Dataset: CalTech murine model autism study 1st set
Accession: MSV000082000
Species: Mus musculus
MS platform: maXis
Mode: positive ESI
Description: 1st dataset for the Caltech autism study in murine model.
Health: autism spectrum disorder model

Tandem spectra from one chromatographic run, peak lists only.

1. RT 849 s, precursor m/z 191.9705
118.9404[31.7]
131.0024[26.6]
132.9589[72.7]
150.9410[28.8]
155.9587[26.6]
164.9810[65.5]
173.9603[64.7]
173.9853[41.0]
189.9822[28.1]
191.9696[100.0]

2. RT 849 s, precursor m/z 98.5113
76.9996[9.2]
77.9988[55.7]
78.9986[11.6]
82.9936[13.8]
87.0038[100.0]
88.0026[6.4]
95.0099[9.8]
96.9977[8.6]

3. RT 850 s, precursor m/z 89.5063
77.0000[5.5]
77.9977[58.9]
82.0614[2.4]
82.9964[11.7]
86.0056[14.8]
87.0033[100.0]
88.0041[2.5]

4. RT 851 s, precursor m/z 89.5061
77.9975[20.7]
82.9948[6.2]
86.0071[14.3]
87.0030[100.0]

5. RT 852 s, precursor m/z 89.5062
77.0021[4.1]
77.9976[33.2]
81.9945[2.6]
82.9940[7.6]
86.0066[8.2]
87.0040[100.0]

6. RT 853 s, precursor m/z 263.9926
131.9520[31.5]
132.9560[22.8]
157.9677[35.4]
175.9753[94.2]
203.9776[50.5]
204.9762[32.5]
220.9937[33.0]
221.9836[100.0]
262.1310[28.1]
263.9961[24.8]

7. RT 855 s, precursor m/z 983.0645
301.9179[4.3]
321.9294[8.3]
566.9562[4.6]
677.9780[15.8]
685.6213[4.3]
791.0447[5.8]
922.0071[100.0]
922.4034[5.1]
923.0133[15.9]
923.0728[4.0]

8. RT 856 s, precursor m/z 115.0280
74.9352[11.2]
90.9468[100.0]
91.9442[31.2]
97.9674[20.8]
98.9758[15.2]
100.9417[78.4]
112.0159[24.0]
113.0140[30.4]
115.0256[24.0]

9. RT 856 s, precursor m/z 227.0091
98.9746[62.5]
113.9628[96.5]
125.9856[78.9]
140.0008[100.0]
141.0067[17.6]
143.9952[34.4]
157.9900[43.4]
158.0147[19.1]
162.9892[18.0]
180.9987[24.6]

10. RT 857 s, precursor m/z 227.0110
98.9739[25.4]
113.9637[46.5]
131.9731[13.9]
139.9996[100.0]
143.9600[27.7]
157.9964[13.2]
158.0097[14.2]
162.9922[22.1]
185.9824[46.5]
204.0206[14.5]

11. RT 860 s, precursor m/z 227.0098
84.9591[18.9]
98.9752[75.4]
113.9629[39.4]
125.9854[20.1]
140.0016[100.0]
144.9839[17.0]
158.0094[15.9]
162.9882[14.0]
185.9834[15.9]
204.0210[15.1]

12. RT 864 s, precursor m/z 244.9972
113.9614[31.2]
142.9533[51.6]
156.9811[26.5]
157.9655[36.3]
158.9743[100.0]
175.9754[34.0]
176.9835[54.9]
204.9792[26.5]
221.9852[58.6]
222.9869[37.2]

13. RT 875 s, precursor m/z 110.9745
77.9985[35.9]
78.9979[14.6]
82.9946[10.5]
87.0040[100.0]
89.0015[10.0]
96.0090[12.7]
97.0079[34.5]
99.0104[33.6]
109.0178[15.9]
110.9715[10.0]

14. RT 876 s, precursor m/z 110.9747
77.9977[44.7]
78.9944[24.4]
87.0027[100.0]
92.8999[12.2]
99.9466[20.3]
100.0142[20.3]
109.0273[24.4]
110.9758[14.6]

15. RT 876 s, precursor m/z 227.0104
98.9719[33.8]
99.9794[17.6]
113.9616[35.6]
125.9829[34.7]
140.0006[100.0]
143.9979[21.6]
144.9759[16.7]
157.9878[22.5]
158.0113[23.9]
208.0040[18.0]

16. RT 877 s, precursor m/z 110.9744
77.9976[100.0]
82.9925[16.9]
83.0055[22.3]
87.0033[59.5]
88.0035[47.3]
90.9998[20.3]
97.0076[23.0]
99.0121[66.2]
106.0130[8.8]
110.9740[43.2]

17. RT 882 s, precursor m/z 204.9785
98.9730[22.0]
102.9669[20.2]
121.9619[27.3]
144.9815[25.1]
145.0038[21.5]
149.9588[19.7]
158.9695[35.9]
164.0218[24.7]
176.9836[100.0]
204.9800[86.1]

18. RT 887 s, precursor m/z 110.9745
77.9986[46.9]
87.0042[100.0]
90.9452[15.6]
93.0438[39.6]
98.9725[16.7]
100.0185[57.3]
110.9734[17.7]

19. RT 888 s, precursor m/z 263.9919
131.9519[15.0]
157.9629[27.3]
170.9057[16.9]
173.9620[25.4]
175.9767[35.4]
193.9847[18.1]
203.9719[40.8]
221.9793[100.0]
222.9793[19.2]
235.9993[35.8]

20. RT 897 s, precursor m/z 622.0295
163.0037[12.4]
245.9314[11.6]
267.9374[15.9]
342.4067[10.3]
425.9145[13.3]
462.8383[11.6]
467.8313[12.0]
475.9901[12.0]
477.8682[10.3]
622.0237[100.0]

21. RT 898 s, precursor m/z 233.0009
132.9574[19.1]
144.9580[22.4]
163.0151[15.8]
171.9642[12.9]
173.9599[100.0]
174.9787[16.5]
190.9958[16.5]
191.2217[14.3]
191.9728[49.6]
209.9791[16.9]

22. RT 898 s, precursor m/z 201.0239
98.9748[100.0]
116.9831[18.8]
118.9407[11.0]
134.9976[16.6]
157.9730[32.6]
158.0092[7.3]
158.9937[6.8]
175.9861[19.6]
177.0083[10.3]
177.9813[10.7]

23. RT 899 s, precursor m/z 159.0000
98.9743[100.0]
112.9817[5.3]
115.9984[5.6]
116.9843[27.0]
130.9415[6.2]
131.9977[5.3]
133.9555[7.3]
139.9967[5.5]
142.9548[13.7]
153.9714[5.3]

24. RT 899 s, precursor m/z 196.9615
98.9754[21.9]
100.9438[14.3]
111.9830[16.1]
132.9566[26.2]
142.9514[21.4]
150.9667[11.4]
155.9724[100.0]
156.9745[13.3]
157.9708[11.4]
173.9840[53.1]

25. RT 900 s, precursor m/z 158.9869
97.9672[12.3]
98.9750[100.0]
112.9882[12.5]
116.9670[18.5]
116.9839[25.9]
126.9697[10.9]
132.9569[21.4]
134.9585[10.3]
134.9977[20.9]
141.9932[7.2]

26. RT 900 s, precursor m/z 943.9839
462.8295[9.9]
501.8106[8.2]
614.7852[7.6]
653.1297[9.2]
750.2858[8.9]
808.3057[10.5]
809.8015[7.9]
899.5029[7.6]
936.0056[7.9]
943.9943[100.0]

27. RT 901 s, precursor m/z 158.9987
83.0075[6.1]
97.9666[8.6]
98.9742[100.0]
112.9863[7.9]
116.9826[33.8]
133.9895[7.7]
134.0307[7.2]
134.9948[7.2]
143.0500[6.2]
150.9693[17.0]
